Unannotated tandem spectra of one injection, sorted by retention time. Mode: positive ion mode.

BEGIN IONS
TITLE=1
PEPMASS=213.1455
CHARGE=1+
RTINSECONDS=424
65.964 55
84.959 57
91.053 100
123.948 29
END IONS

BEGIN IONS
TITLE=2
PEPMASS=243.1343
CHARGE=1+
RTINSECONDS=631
83.964 100
83.998 5
84.959 39
105.070 17
END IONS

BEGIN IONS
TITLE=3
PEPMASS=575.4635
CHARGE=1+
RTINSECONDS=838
291.119 5
347.145 6
352.795 6
531.283 25
575.462 100
END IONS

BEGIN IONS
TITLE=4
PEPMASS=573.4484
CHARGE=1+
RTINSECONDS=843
250.165 26
250.244 2
501.377 5
573.449 100
END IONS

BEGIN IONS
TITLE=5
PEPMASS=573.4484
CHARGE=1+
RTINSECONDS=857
294.141 4
492.303 9
530.412 100
573.448 88
END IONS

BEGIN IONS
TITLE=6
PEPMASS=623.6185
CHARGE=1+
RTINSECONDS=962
58.999 4
59.060 100
623.619 26
END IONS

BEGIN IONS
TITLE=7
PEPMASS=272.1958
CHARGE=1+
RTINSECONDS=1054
113.010 3
185.129 45
252.194 2
272.197 100
END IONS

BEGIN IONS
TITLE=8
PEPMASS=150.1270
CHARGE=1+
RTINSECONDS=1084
135.104 9
150.128 100
END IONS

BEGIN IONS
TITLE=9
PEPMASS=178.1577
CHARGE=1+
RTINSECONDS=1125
135.988 2
178.159 100
END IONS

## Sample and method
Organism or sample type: Aspergillus section Flavi
Instrument: Agilent Quadrupole Time-of-Flight LC/MS
Preparation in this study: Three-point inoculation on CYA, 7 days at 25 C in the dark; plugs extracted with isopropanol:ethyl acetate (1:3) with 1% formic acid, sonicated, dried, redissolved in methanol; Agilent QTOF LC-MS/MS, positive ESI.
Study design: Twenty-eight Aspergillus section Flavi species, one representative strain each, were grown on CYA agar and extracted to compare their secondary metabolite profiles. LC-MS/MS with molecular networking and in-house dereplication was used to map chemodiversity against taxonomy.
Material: agar culture plugs
Extract: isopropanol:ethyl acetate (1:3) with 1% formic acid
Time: 7 days
Medium: Czapek yeast agar (CYA)
Study: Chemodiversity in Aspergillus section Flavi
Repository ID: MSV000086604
